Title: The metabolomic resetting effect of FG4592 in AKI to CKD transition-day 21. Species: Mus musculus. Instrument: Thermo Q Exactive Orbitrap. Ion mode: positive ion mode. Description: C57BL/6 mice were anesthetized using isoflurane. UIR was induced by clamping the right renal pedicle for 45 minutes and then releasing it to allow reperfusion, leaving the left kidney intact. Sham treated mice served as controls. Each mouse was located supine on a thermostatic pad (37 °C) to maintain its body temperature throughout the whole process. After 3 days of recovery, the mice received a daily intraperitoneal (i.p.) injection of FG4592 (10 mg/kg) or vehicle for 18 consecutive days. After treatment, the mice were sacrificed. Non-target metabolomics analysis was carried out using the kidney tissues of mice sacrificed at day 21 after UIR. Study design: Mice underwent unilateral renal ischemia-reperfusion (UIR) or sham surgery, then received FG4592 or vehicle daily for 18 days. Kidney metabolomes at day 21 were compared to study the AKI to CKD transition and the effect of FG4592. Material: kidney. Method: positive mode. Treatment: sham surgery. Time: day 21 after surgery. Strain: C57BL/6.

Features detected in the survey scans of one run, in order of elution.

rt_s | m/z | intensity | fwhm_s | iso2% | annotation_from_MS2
76 | 126.0 | 2.1e7 | 5 | - |
76 | 167.0 | 1.3e7 | 9 | 5 |
76 | 101.0 | 9.2e6 | 9 | - |
77 | 110.0 | 3.9e7 | 4 | 4 |
77 | 133.1 | 2.1e7 | 5 | 4 |
77 | 149.0 | 1.6e7 | 9 | 22 |
77 | 116.1 | 1.3e7 | 5 | - |
80 | 227.0 | 3.3e7 | 9 | - |
80 | 191.1 | 2.0e7 | 5 | 7 |
80 | 189.2 | 1.6e7 | 6 | - | Nepsilon,nepsilon,nepsilon-trimethyllysine, C9H20N2O2 [M+H]+
81 | 242.9 | 3.7e7 | 4 | - |
81 | 301.1 | 2.5e7 | 8 | - |
81 | 130.1 | 2.0e7 | 4 | - |
81 | 258.9 | 1.5e7 | 5 | 22 |
81 | 159.0 | 1.4e7 | 5 | - |
81 | 175.1 | 1.2e7 | 5 | - |
81 | 207.1 | 6.4e6 | 5 | - |
81 | 122.1 | 5.6e6 | 6 | - |
82 | 91.0 | 1.9e7 | 10 | - |
82 | 317.1 | 1.1e7 | 7 | 7 |
82 | 378.9 | 1.1e7 | 5 | - |
82 | 191.1 | 9.9e6 | 4 | - |
82 | 446.9 | 9.6e6 | 5 | - |
82 | 394.9 | 8.1e6 | 5 | - |
82 | 174.9 | 7.9e6 | 5 | - |
82 | 362.9 | 7.6e6 | 7 | - |
82 | 310.9 | 7.6e6 | 5 | - |
82 | 462.9 | 7.2e6 | 5 | - |
82 | 430.9 | 6.3e6 | 7 | - |
82 | 326.9 | 5.6e6 | 5 | - |
82 | 514.9 | 5.5e6 | 5 | - |
84 | 175.1 | 4.3e7 | 5 | - |
84 | 258.9 | 2.3e7 | 7 | 14 |
84 | 189.2 | 2.3e7 | 5 | - | Nepsilon,nepsilon,nepsilon-trimethyllysine, C9H20N2O2 [M+H]+
84 | 122.9 | 1.9e7 | 5 | 15 |
84 | 159.0 | 1.4e7 | 11 | - |
84 | 274.9 | 7.1e6 | 4 | 12 |
84 | 107.0 | 7.0e6 | 5 | - |
85 | 102.1 | 3.3e7 | 5 | - | C5H12NO+
85 | 154.1 | 1.6e7 | 5 | - | C8H16N3+
